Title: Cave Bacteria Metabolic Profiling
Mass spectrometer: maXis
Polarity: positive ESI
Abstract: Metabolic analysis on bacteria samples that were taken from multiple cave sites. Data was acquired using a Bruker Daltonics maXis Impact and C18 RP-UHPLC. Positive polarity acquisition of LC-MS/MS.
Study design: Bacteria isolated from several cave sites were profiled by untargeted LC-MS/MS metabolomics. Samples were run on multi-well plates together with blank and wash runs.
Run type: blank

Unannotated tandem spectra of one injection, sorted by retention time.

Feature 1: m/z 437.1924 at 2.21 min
above 40% of base peak:
437.1897
10-40%:
130.0659, 179.0800, 184.8907, 189.0492, 209.9878, 241.0840, 253.0813, 327.2231, 333.1974

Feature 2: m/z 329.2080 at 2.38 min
above 40% of base peak:
102.0899, 108.0305, 109.0660, 121.0621, 161.0927, 187.1466, 233.8706, 327.1972, 327.2227, 327.2774

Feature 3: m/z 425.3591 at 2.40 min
above 40% of base peak:
425.3595
10-40%:
107.9622, 140.9980, 186.9860, 190.9975, 217.0838, 230.0287, 293.0052, 314.2092, 325.2701

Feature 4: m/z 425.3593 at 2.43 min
above 40% of base peak:
425.3604
10-40%:
122.0527, 129.0660, 156.0739, 167.0838, 187.0003, 195.1322, 205.0172, 293.2163, 380.2552

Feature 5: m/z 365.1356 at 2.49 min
above 40% of base peak:
365.1347
10-40%:
176.0289, 204.9545, 243.0977, 252.1368, 255.1305, 257.2250, 261.2223, 282.1915, 303.2290

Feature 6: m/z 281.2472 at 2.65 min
above 40% of base peak:
149.0230
10-40%:
109.0996, 121.0291, 149.1352, 150.0268
below 10%:
151.0295, 153.1261, 177.1647, 181.1556, 279.1743

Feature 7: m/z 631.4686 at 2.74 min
above 40% of base peak:
327.2293
10-40%:
328.2345, 329.2402, 335.2604, 351.2491
below 10%:
133.1055, 301.1531, 319.2350, 331.2243, 352.2578

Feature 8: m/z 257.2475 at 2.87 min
above 40% of base peak:
102.0891, 116.1064, 119.0843, 135.1173, 144.0879, 145.0583, 167.0554, 182.1039, 183.1166, 186.1848

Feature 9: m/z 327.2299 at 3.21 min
above 40% of base peak:
327.2302
10-40%:
118.9673, 131.1247, 148.0810, 162.9068, 192.9117, 215.8907, 223.1502, 243.8918, 245.8763

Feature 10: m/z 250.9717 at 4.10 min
above 40% of base peak:
115.9594
10-40%:
97.9866, 113.9636, 117.9599, 133.9703, 141.0242, 201.0466, 246.8281
below 10%:
156.8897, 211.0265

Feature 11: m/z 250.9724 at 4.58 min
above 40% of base peak:
115.9587
10-40%:
99.9880, 110.0946, 113.9647, 133.9688, 156.9948, 170.9369, 177.9914, 206.1376, 206.9794

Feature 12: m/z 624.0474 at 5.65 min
above 40% of base peak:
622.0280
10-40%:
540.0045
below 10%:
351.9615, 384.2158, 393.9742, 415.9721, 455.9907, 475.9867, 477.9837, 558.0272

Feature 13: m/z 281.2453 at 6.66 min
above 40% of base peak:
149.0234
10-40%:
150.0297, 151.0295, 181.1038, 208.8775, 281.2440
below 10%:
153.1278, 161.0952, 213.1309, 253.1131

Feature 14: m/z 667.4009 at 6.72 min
above 40% of base peak:
667.4024
10-40%:
321.2433, 327.2263, 329.2475, 336.2601, 339.2386, 351.2478, 352.2562, 365.1411, 366.1340

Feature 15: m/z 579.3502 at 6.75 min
above 40% of base peak:
579.3493
10-40%:
301.1409, 327.2283, 533.3477
below 10%:
155.0798, 211.1361, 243.2280, 303.1567, 351.2606, 513.3177

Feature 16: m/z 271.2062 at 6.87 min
above 40% of base peak:
143.0859, 157.1010, 161.0971, 169.1017, 171.1153, 189.1262, 197.1313, 203.1420, 228.1509, 271.2052

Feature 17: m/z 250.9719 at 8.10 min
above 40% of base peak:
115.9598
10-40%:
99.9867, 117.9590, 126.9676, 133.9706, 156.8862
below 10%:
98.9868, 112.8979, 114.9550, 171.0303

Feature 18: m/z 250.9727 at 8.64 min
above 40% of base peak:
115.9598
10-40%:
113.9623, 128.8989, 133.9692, 134.9721, 152.9418, 155.9746, 164.9197, 184.1160, 228.9328

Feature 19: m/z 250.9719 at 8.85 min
above 40% of base peak:
115.9586
10-40%:
119.0519, 133.9707, 133.9992, 137.0700, 148.9385, 164.9989, 168.9157, 211.1476, 212.9973

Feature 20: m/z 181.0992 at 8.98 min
above 40% of base peak:
97.9684
10-40%:
113.9597, 118.9420, 159.9678
below 10%:
100.9335, 111.0953, 132.0003, 135.0905, 136.0957, 138.0680

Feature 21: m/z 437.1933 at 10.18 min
above 40% of base peak:
437.1936
10-40%:
95.0574, 211.1402, 435.2135
below 10%:
160.9996, 174.0175, 211.0063, 228.0648, 240.1596, 345.1024

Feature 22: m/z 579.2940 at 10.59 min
above 40% of base peak:
301.1407
10-40%:
277.2104, 302.1451, 327.2324, 345.2373
below 10%:
130.1547, 245.0814, 246.0730, 303.1452, 321.2372

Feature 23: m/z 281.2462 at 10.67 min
above 40% of base peak:
149.0235
10-40%:
97.0639, 135.1175, 147.1184, 150.0256, 165.1701, 167.0377, 213.1307, 241.1571, 249.1255

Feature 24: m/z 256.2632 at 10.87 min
above 40% of base peak:
256.2622
below 10%:
112.0590, 159.1158, 173.0955, 173.1373, 173.1669, 177.1649, 192.8742, 196.1193, 230.8950

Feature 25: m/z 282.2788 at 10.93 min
above 40% of base peak:
107.0853, 134.0969, 147.1126, 149.1320, 155.0848, 156.1394, 157.1001, 159.1159, 171.1188, 242.1699

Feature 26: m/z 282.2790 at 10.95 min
above 40% of base peak:
134.0951, 149.0258, 155.0852, 158.1020, 183.1161, 195.1185, 199.1114, 199.1479, 223.1473, 229.1616

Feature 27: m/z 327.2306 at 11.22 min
above 40% of base peak:
327.2310
10-40%:
148.9825, 157.1042, 171.1146, 220.8741, 235.8940, 240.8786, 253.9178
below 10%:
247.2565, 325.1923

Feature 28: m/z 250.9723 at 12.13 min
above 40% of base peak:
115.9598, 133.9693
10-40%:
99.9878, 117.9597, 134.9727, 152.9465, 185.9279, 190.9483, 195.1185
below 10%:
179.9805

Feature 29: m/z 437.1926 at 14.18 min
above 40% of base peak:
437.1903
10-40%:
140.0650, 162.8890, 191.0746, 239.0699, 239.1714, 303.1133
below 10%:
224.9591, 228.9779, 261.1517

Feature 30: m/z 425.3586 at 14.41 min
above 40% of base peak:
425.3612
10-40%:
126.9811, 211.1476, 324.3497, 343.2176, 387.1276
below 10%:
188.9293, 233.0688, 264.8525, 293.2165
